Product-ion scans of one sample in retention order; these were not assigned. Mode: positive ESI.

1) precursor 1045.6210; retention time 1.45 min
mz,intensity
184.074,3
502.328,2
518.320,3
520.337,95
526.337,7
542.320,10
543.325,12
544.337,100
568.337,14

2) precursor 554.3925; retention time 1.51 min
mz,intensity
104.107,3
184.073,19
478.329,8
496.339,100
554.393,15

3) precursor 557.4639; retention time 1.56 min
mz,intensity
89.060,17
104.107,4
133.084,29
134.086,6
177.110,15
178.116,7
184.074,4
186.072,3
221.135,4
327.197,4
328.210,4
371.226,72
372.229,100
498.343,12
499.352,52
518.316,3
522.409,5
526.302,15
526.803,9
527.306,11
540.416,26
546.341,5

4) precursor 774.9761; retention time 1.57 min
mz,intensity
104.108,11
184.077,3
185.076,3
459.245,15
475.215,2
476.214,3
477.220,3
496.329,13
497.345,7
502.370,2
515.815,2
518.320,19
519.321,6
527.340,3
534.288,30
535.300,22
536.267,3
536.285,3
536.306,15
658.291,4
744.910,5
774.977,100

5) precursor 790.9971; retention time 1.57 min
mz,intensity
104.105,2
459.250,21
509.265,9
518.321,100
519.324,11
568.336,51
569.344,6
591.363,3
790.998,39

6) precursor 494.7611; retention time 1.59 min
mz,intensity
104.106,41
125.000,23
165.027,17
183.047,5
184.073,100
313.273,24
435.167,21
436.185,28
453.182,29
476.314,15
477.316,15
478.204,56
478.321,22

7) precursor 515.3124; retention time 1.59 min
mz,intensity
86.098,1
104.107,10
162.948,2
184.073,1
192.955,1
240.101,2
313.273,3
316.948,1
346.009,1
419.188,1
419.267,1
431.187,3
475.212,1
476.768,1
478.263,3
478.329,12
479.329,2
485.776,5
486.277,2
496.340,1
513.672,2
515.313,100

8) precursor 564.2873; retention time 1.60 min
mz,intensity
104.110,6
119.085,38
129.053,5
133.065,10
277.107,2
279.114,9
413.184,6
413.193,3
427.171,5
431.193,10
482.737,8
506.326,16
515.304,4
529.411,4
529.448,3
534.286,46
534.796,8
547.207,8
547.224,2
547.247,17
547.270,100
564.291,84

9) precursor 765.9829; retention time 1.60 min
mz,intensity
104.106,2
459.247,24
460.253,2
518.321,100
519.325,9
765.985,25

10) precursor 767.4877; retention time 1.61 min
mz,intensity
104.109,6
184.071,7
459.242,15
460.247,7
460.270,5
461.260,8
462.244,3
485.272,4
496.342,34
497.335,3
498.345,4
518.319,100
519.319,49
520.326,26
521.316,9
522.358,18
542.304,3
542.332,3
544.331,10
707.249,9
767.491,48

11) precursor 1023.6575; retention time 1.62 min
mz,intensity
104.107,1
496.338,24
497.346,1
518.318,2
522.353,1
528.361,1
570.350,1
775.978,1
776.483,1
1017.666,1
1017.699,1
1020.385,1
1023.653,100

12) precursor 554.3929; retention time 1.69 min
mz,intensity
104.107,3
184.073,12
478.329,8
496.339,100
554.392,14

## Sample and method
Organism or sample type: Mus musculus
Strain: C57BL/6
Time: 16 weeks of age
Material: plasma
Treatment: control diet
Data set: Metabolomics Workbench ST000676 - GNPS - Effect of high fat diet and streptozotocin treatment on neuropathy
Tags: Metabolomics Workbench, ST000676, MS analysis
